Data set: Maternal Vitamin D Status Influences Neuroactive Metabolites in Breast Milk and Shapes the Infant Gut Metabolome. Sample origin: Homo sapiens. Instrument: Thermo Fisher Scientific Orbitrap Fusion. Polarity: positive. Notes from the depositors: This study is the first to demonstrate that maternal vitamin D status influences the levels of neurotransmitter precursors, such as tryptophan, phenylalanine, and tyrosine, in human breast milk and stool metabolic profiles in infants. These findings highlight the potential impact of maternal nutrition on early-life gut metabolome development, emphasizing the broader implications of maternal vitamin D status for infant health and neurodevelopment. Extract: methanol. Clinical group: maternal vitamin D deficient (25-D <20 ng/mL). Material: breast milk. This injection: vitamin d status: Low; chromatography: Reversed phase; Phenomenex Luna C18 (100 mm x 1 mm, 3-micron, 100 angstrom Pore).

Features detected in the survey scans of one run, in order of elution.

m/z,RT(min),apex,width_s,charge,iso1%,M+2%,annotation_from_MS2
398.2409,19.82,7.0e5,13,1,24,-,
404.2191,19.82,1.1e5,8,2,43,-,
376.2585,19.83,9.6e6,10,1,21,-,C21H34N3O3+
129.0546,19.88,1.1e5,9,-,-,-,
129.0546,19.92,1.1e5,5,-,-,-,
129.0546,20.00,1.2e5,4,-,-,-,
111.0203,20.02,3.4e5,33,-,-,-,
186.9562,20.06,4.0e5,10,-,-,-,
186.9562,20.15,3.9e5,5,-,-,-,
111.0203,20.19,3.3e5,21,-,-,-,
186.9562,20.26,3.8e5,33,-,-,-,
129.0546,20.27,1.3e5,6,-,-,-,
415.2112,20.32,1.1e5,10,-,-,-,
129.0546,20.38,1.2e5,6,-,-,-,
111.0203,20.40,3.3e5,6,-,-,-,
129.0546,20.48,1.3e5,3,-,-,-,
198.1852,20.57,4.2e5,11,1,13,-,
129.0546,20.66,1.2e5,5,-,-,-,
129.0546,20.72,1.2e5,5,-,-,-,
111.0203,20.80,3.4e5,12,-,-,-,
129.0546,20.80,1.3e5,9,-,-,-,
111.0203,20.87,3.2e5,9,-,-,-,
129.0546,20.93,1.3e5,4,-,-,-,
244.2270,20.98,3.8e5,9,1,15,-,
195.0877,20.99,1.2e5,254,-,-,-,
111.0203,21.01,3.4e5,7,-,-,-,
139.9879,21.02,2.7e5,17,-,-,-,
129.0546,21.02,1.3e5,3,-,-,-,
186.9562,21.07,3.5e5,52,-,-,-,
129.0546,21.09,1.3e5,6,-,-,-,
111.0203,21.10,3.2e5,2,-,-,-,
129.0546,21.15,1.3e5,5,-,-,-,
139.9879,21.17,2.6e5,31,-,-,-,
111.0203,21.18,3.4e5,22,-,-,-,
129.0546,21.23,1.3e5,6,-,-,-,
478.2922,21.33,2.2e5,10,-,-,-,
129.0546,21.36,1.3e5,3,-,-,-,
520.3390,21.38,1.4e5,10,1,30,5,
129.0546,21.41,1.3e5,7,-,-,-,
129.0546,21.61,1.4e5,5,-,-,-,
